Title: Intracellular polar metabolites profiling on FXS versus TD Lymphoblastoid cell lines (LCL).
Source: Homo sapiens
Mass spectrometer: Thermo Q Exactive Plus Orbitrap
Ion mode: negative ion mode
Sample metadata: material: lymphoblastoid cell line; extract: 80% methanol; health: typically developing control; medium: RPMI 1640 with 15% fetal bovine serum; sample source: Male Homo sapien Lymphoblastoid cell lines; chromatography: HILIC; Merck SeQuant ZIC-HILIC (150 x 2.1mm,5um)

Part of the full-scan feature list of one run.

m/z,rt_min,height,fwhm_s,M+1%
155.035,9.43,9.1e4,6,-
185.046,9.43,8.8e4,4,-
241.084,9.43,8.5e4,3,-
135.067,9.43,8.1e4,10,-
255.101,9.43,8.0e4,3,-
239.105,9.43,7.9e4,3,-
223.073,9.43,7.7e4,4,-
137.046,9.43,7.6e4,12,-
257.116,9.43,7.4e4,4,-
251.105,9.43,7.3e4,4,-
153.030,9.43,6.8e4,17,-
172.105,9.43,6.7e4,22,-
282.111,9.43,6.5e4,4,-
224.094,9.43,5.9e4,4,-
227.105,9.43,5.7e4,4,-
226.085,9.43,5.7e4,4,-
254.105,9.43,5.6e4,4,-
227.068,9.43,5.6e4,4,-
257.079,9.43,5.5e4,4,-
253.085,9.43,5.4e4,4,-
238.085,9.43,5.2e4,4,-
244.084,9.43,5.1e4,4,-
246.100,9.43,4.8e4,4,-
199.097,9.43,4.8e4,32,-
268.095,9.43,4.7e4,4,-
259.095,9.43,4.6e4,4,-
144.066,9.43,4.6e4,29,-
278.116,9.43,4.5e4,4,-
266.116,9.43,4.5e4,4,-
296.127,9.43,4.4e4,4,-
229.073,9.43,4.3e4,4,-
263.105,9.43,4.1e4,3,-
116.079,9.45,2.6e5,151,-
412.870,9.45,1.9e5,19,-
237.989,9.45,1.3e5,11,-
416.843,9.45,9.2e4,12,-
144.110,9.45,7.2e4,49,-
514.825,9.45,6.8e4,14,-
137.096,9.45,5.0e4,15,-
652.757,9.45,5.0e4,13,-
481.986,9.45,4.6e4,12,-
136.948,9.48,2.3e5,32,-
80.962,9.48,2.2e5,14,-
488.878,9.48,1.8e5,13,-
136.961,9.48,1.4e5,17,-
118.950,9.48,1.4e5,17,-
398.886,9.48,1.2e5,17,-
534.806,9.48,9.5e4,17,-
96.506,9.48,6.2e4,6,-
97.434,9.48,5.3e4,10,-
330.880,9.48,5.0e4,18,-
480.983,9.48,3.2e5,12,-
316.869,9.48,9.5e4,13,-
236.902,9.48,7.1e4,16,-
390.901,9.50,4.0e5,17,-
174.946,9.50,2.2e5,16,-
254.913,9.50,2.0e5,9,-
198.917,9.50,1.0e5,19,-
242.105,9.50,7.8e4,4,-
308.058,9.50,7.1e4,19,-
185.118,9.50,6.9e4,7,-
586.855,9.50,6.5e4,13,-
267.100,9.50,6.3e4,4,-
231.088,9.50,5.9e4,4,-
513.823,9.50,5.7e4,16,-
314.894,9.50,5.4e4,14,-
155.070,9.50,5.2e4,35,-
280.036,9.50,4.8e4,16,-
608.839,9.50,4.8e4,17,-
474.813,9.50,4.7e4,7,-
249.089,9.50,4.0e4,4,-
194.955,9.52,2.9e5,13,-
194.953,9.52,2.1e5,14,-
357.000,9.52,1.9e5,10,-
96.974,9.52,1.7e5,14,-
436.828,9.52,1.4e5,15,6
194.959,9.52,1.2e5,6,-
96.980,9.52,1.2e5,10,-
216.916,9.52,8.6e4,16,-
510.861,9.52,7.7e4,20,-
141.127,9.52,5.3e4,6,-
96.982,9.52,4.7e4,7,-
294.928,9.53,1.2e5,14,-
133.007,9.55,2.7e5,10,-
78.955,9.55,1.6e5,6,-
610.800,9.55,1.3e5,17,-
241.012,9.55,6.4e4,10,-
241.002,9.55,6.4e4,13,-
532.843,9.55,4.7e4,20,-
412.883,9.57,4.2e5,19,-
133.028,9.57,1.3e5,6,-
152.995,9.57,9.4e4,24,-
140.976,9.57,7.2e4,6,-
195.034,9.57,6.8e4,9,-
413.871,9.57,4.0e4,19,-
110.035,9.60,3.9e5,4,-
93.008,9.60,3.9e5,4,-
105.045,9.60,3.9e5,4,-
125.035,9.60,3.8e5,6,-
186.078,9.60,3.5e5,4,-
162.066,9.60,3.3e5,4,-
147.067,9.60,3.3e5,4,-
175.062,9.60,3.2e5,4,-
149.046,9.60,3.0e5,4,-
189.078,9.60,2.9e5,4,-
72.992,9.60,2.7e5,7,-
177.077,9.60,2.4e5,6,-
138.066,9.60,2.2e5,7,-
135.030,9.60,2.0e5,4,-
116.024,9.60,2.0e5,4,-
164.046,9.60,1.8e5,4,-
111.055,9.60,1.8e5,6,-
134.071,9.60,1.6e5,4,-
132.997,9.60,1.5e5,6,-
152.045,9.60,1.4e5,7,-
108.055,9.60,1.4e5,4,-
100.003,9.60,1.2e5,7,-
138.030,9.60,1.2e5,4,-
213.089,9.60,1.0e5,7,-
179.047,9.60,9.1e4,6,-
159.030,9.60,7.7e4,6,-
143.034,9.60,7.2e4,19,-
177.040,9.60,7.2e4,7,-
227.068,9.60,5.2e4,4,-
243.062,9.60,5.2e4,7,-
71.012,9.62,3.6e5,10,-
274.026,9.62,1.4e5,6,-
277.033,9.62,1.4e5,14,-
238.977,9.62,1.2e5,10,-
182.996,9.62,8.4e4,33,-
99.044,9.62,6.7e4,13,-
138.019,9.62,6.5e4,65,-
116.006,9.64,2.7e5,12,-
125.023,9.64,1.3e5,16,-
145.086,9.64,5.5e4,6,-
146.060,9.64,4.8e4,7,-
166.050,9.64,4.1e4,10,-
237.981,9.65,4.2e4,10,-
87.007,9.67,4.0e5,54,-
221.060,9.67,8.1e4,12,-
99.007,9.67,7.1e4,48,-
96.980,9.67,5.5e4,9,-
150.979,9.67,5.5e4,12,-
312.172,9.67,4.4e4,68,-
338.989,9.67,5.9e4,19,-
96.965,9.69,2.2e5,10,-
230.991,9.69,2.0e5,14,-
445.054,9.69,1.5e5,12,-
200.986,9.69,7.5e4,9,-
96.959,9.72,3.1e5,9,-
603.967,9.72,1.6e5,12,-
152.926,9.72,8.1e4,29,-
627.934,9.72,7.2e4,14,-
312.464,9.72,6.7e4,12,-
326.188,9.72,7.0e4,67,-
508.996,9.72,6.0e4,14,-
165.018,9.74,3.9e5,13,-
74.992,9.74,2.2e5,10,-
96.965,9.74,1.8e5,14,-
423.162,9.74,1.7e5,59,-
138.030,9.74,8.5e4,7,-
339.200,9.74,7.5e4,62,21
119.060,9.74,7.3e4,4,-
135.030,9.74,7.2e4,6,-
141.018,9.74,5.7e4,14,-
108.044,9.74,4.2e4,13,-
125.060,9.74,4.0e4,6,-
625.934,9.74,4.1e5,13,28
409.146,9.74,1.2e5,43,26
437.177,9.74,4.7e4,37,-
115.039,9.76,3.2e5,139,-
90.970,9.76,2.9e5,89,-
516.974,9.76,1.7e5,9,50
286.478,9.76,1.6e5,10,-
723.913,9.76,1.6e5,16,25
264.474,9.76,1.5e5,10,-
252.491,9.76,9.0e4,10,-
308.099,9.76,8.9e4,10,10
157.116,9.76,5.4e4,14,-
674.925,9.76,4.6e4,12,48
75.993,9.76,4.2e4,9,-
573.964,9.77,2.8e5,12,26
297.153,9.77,1.1e5,54,-
325.185,9.79,2.8e5,79,-
311.169,9.79,2.0e5,73,-
170.996,9.79,1.7e5,70,-
289.033,9.79,1.6e5,12,7
173.118,9.79,5.5e4,22,-
99.080,9.79,4.7e4,44,-
287.477,9.79,4.2e4,4,-
261.008,9.79,4.1e4,13,-
395.130,9.81,6.0e4,32,-
319.044,9.81,5.7e4,28,-
148.061,9.81,5.3e4,6,-
127.039,9.81,4.4e4,36,-
163.076,9.81,4.2e4,6,-
113.023,9.84,2.6e5,14,-
184.062,9.84,9.9e4,19,-
135.030,9.84,8.7e4,12,-
158.046,9.84,8.0e4,10,-
213.089,9.84,7.8e4,19,-
146.054,9.84,7.6e4,14,-
212.094,9.84,6.6e4,19,-
205.073,9.84,6.0e4,13,-
174.078,9.84,5.9e4,13,-
149.008,9.84,5.8e4,12,-
135.067,9.84,5.8e4,12,-
191.093,9.84,5.5e4,9,-
176.057,9.84,5.5e4,13,-
111.044,9.84,5.5e4,19,-
164.082,9.84,5.4e4,20,-
96.938,9.84,5.4e4,19,-
204.089,9.84,5.4e4,9,-
151.062,9.84,4.8e4,9,-
162.030,9.84,4.6e4,9,-
199.097,9.84,4.2e4,9,-
213.078,9.84,4.2e4,14,-
218.068,9.84,4.0e4,10,-
535.038,9.84,2.8e5,10,15
96.999,9.86,4.4e4,16,-
176.082,9.88,4.3e4,10,-
76.990,9.88,4.2e4,7,-
745.896,9.88,4.0e4,9,-
152.985,9.91,3.9e5,13,-
142.040,9.91,6.7e4,6,-
89.013,9.91,6.1e4,6,-
259.013,9.91,5.7e4,12,-
143.034,9.91,5.3e4,58,-
188.093,9.91,4.1e4,7,-
91.029,9.93,4.3e5,7,-
131.035,9.93,4.3e5,6,-
73.028,9.93,3.8e5,6,-
214.073,9.93,9.3e4,19,-
147.030,9.93,7.5e4,13,-
174.067,9.93,6.7e4,19,-
178.062,9.93,6.6e4,14,-
196.062,9.93,6.4e4,13,-
159.030,9.93,6.3e4,9,-
176.046,9.93,5.7e4,22,-
169.051,9.93,5.1e4,13,-
282.021,9.94,1.4e5,12,-
500.973,9.94,4.6e4,12,-
113.023,9.96,3.6e5,45,-
138.066,9.96,1.3e5,14,-
625.948,9.96,6.2e4,20,-
154.061,9.98,5.8e4,54,-
308.979,9.98,4.2e4,13,-
157.129,9.98,4.1e4,12,-
193.123,9.98,4.0e4,19,-
272.000,10.01,7.5e4,11,-
162.078,10.01,7.3e4,7,-
685.008,10.01,4.6e4,10,16
289.116,10.03,1.1e5,9,13
189.051,10.03,6.9e4,13,-
124.006,10.03,6.8e4,12,-
137.096,10.03,4.1e4,12,-
176.926,10.05,7.9e4,13,-
96.971,10.05,7.0e4,17,-
195.992,10.05,6.8e4,15,-
362.051,10.06,1.2e5,12,11
131.035,10.08,3.7e5,6,-
196.894,10.08,1.9e5,62,-
412.883,10.10,1.4e5,38,-
96.972,10.10,6.5e4,7,-
132.029,10.13,4.3e5,12,-
241.012,10.13,2.4e5,10,-
80.964,10.13,2.2e5,9,-
338.989,10.13,9.5e4,10,-
434.865,10.13,7.8e4,44,-
426.013,10.13,6.3e4,9,-
259.023,10.15,3.7e5,10,8
314.906,10.15,3.0e5,43,-
357.000,10.15,9.6e4,10,7
179.019,10.15,9.4e4,12,-
273.013,10.15,5.0e4,10,-
108.044,10.15,4.2e4,29,-
88.039,10.18,4.3e5,9,-
131.035,10.18,4.2e5,9,-
742.070,10.18,8.5e4,10,-
203.057,10.18,5.0e4,33,-
217.072,10.18,4.4e4,16,-
136.051,10.20,3.9e5,25,-
303.084,10.20,1.3e5,12,-
174.078,10.20,6.4e4,28,-
135.067,10.20,5.7e4,6,-
151.062,10.20,4.3e4,19,-
142.040,10.20,4.3e4,22,-
141.055,10.20,3.9e4,28,-
137.046,10.22,5.1e4,13,-
185.988,10.22,4.9e4,15,-
126.019,10.22,4.5e4,34,-
425.081,10.22,4.2e4,12,16
401.061,10.22,4.0e4,10,-
370.979,10.25,7.5e4,9,-
157.129,10.27,4.3e4,10,-
154.974,10.27,4.1e4,10,-
125.096,10.27,4.0e4,15,-
282.963,10.28,1.1e5,15,-
511.178,10.28,4.2e4,18,20
91.029,10.30,3.7e5,6,-
94.003,10.30,1.4e5,12,-
402.011,10.30,1.2e5,12,-
380.016,10.30,9.4e4,12,-
198.917,10.30,7.1e4,44,-
115.014,10.30,4.9e4,20,-
162.030,10.30,4.6e4,28,-
151.076,10.30,4.0e4,16,-
275.089,10.30,5.7e4,10,8
131.035,10.32,3.8e5,7,-
232.979,10.32,9.5e4,12,-
157.116,10.32,5.5e4,19,-
169.051,10.32,4.6e4,28,-
216.928,10.35,3.7e5,45,-
118.997,10.35,2.8e5,13,-
209.030,10.35,5.7e4,13,-
314.894,10.35,4.3e4,40,-
149.008,10.37,3.2e5,12,-
88.039,10.39,3.8e5,23,-
216.916,10.39,4.8e4,35,-
259.013,10.42,4.3e4,25,-
297.135,10.42,4.0e4,7,-
98.023,10.44,3.3e5,6,-
80.964,10.44,2.2e5,12,-
289.068,10.44,1.5e5,10,-
132.867,10.44,7.9e4,45,-
744.086,10.44,6.8e4,9,-
134.864,10.44,5.5e4,16,-
176.941,10.44,5.1e4,31,-
167.107,10.44,4.5e4,79,-
434.852,10.44,4.5e4,41,-
456.847,10.44,4.3e4,34,-
271.058,10.44,4.1e4,10,-
371.539,10.47,7.1e4,10,-
136.051,10.49,4.2e5,6,-
135.030,10.49,1.1e5,18,-
336.888,10.49,1.0e5,38,-
158.943,10.49,8.1e4,31,-
203.093,10.49,6.5e4,50,-
157.116,10.49,5.9e4,20,-
535.587,10.49,4.6e4,10,57
96.965,10.49,4.4e4,12,-
213.078,10.49,4.0e4,9,-
338.067,10.52,9.7e4,10,12
165.077,10.52,8.1e4,47,-
84.019,10.52,7.5e4,20,-
132.019,10.52,7.2e4,6,-
151.062,10.52,7.1e4,6,-
204.089,10.52,7.0e4,22,-
98.035,10.52,6.9e4,22,-
94.040,10.52,6.0e4,7,-
115.014,10.52,5.9e4,12,-
199.073,10.52,5.5e4,15,-
149.035,10.52,5.2e4,6,-
218.068,10.52,5.1e4,9,-
97.003,10.52,4.2e4,12,-
535.085,10.52,1.0e5,12,26
238.910,10.56,7.2e4,35,-
127.039,10.56,4.7e4,162,-
99.080,10.56,4.6e4,12,-
91.029,10.59,3.4e5,10,-
136.051,10.59,2.9e5,6,-
236.023,10.59,2.0e5,9,10
98.965,10.59,9.8e4,12,-
157.116,10.59,5.7e4,16,-
205.035,10.61,1.0e5,13,-
138.066,10.61,9.7e4,6,-
209.030,10.61,4.8e4,18,-
186.964,10.64,6.3e4,13,-
228.921,10.64,4.4e4,8,-
88.039,10.66,3.6e5,9,-
334.958,10.66,6.4e4,7,-
288.950,10.67,4.3e4,10,-
244.952,10.69,5.4e4,5,-
108.044,10.69,4.1e4,26,-
588.076,10.71,1.1e5,11,26
210.972,10.71,6.8e4,12,-
157.116,10.71,5.3e4,9,-
264.943,10.73,1.8e5,14,-
602.920,10.73,5.5e4,6,-
246.062,10.73,4.5e4,9,-
402.995,10.76,2.2e5,13,-
138.066,10.76,1.8e5,15,-
146.071,10.76,1.8e5,34,-
117.020,10.76,1.5e5,6,-
108.055,10.76,1.3e5,7,-
228.089,10.76,1.1e5,9,-
137.046,10.76,9.9e4,10,-
212.094,10.76,9.6e4,34,-
225.089,10.76,9.4e4,11,-
633.129,10.76,9.4e4,13,29
199.073,10.76,9.0e4,7,-
165.077,10.76,8.8e4,9,-
104.024,10.76,8.1e4,13,-
151.062,10.76,7.7e4,12,-
203.057,10.76,7.6e4,9,-
226.073,10.76,7.4e4,3,-
240.089,10.76,6.4e4,3,-
239.105,10.76,5.9e4,4,-
176.082,10.76,5.9e4,9,-
126.030,10.76,5.7e4,9,-
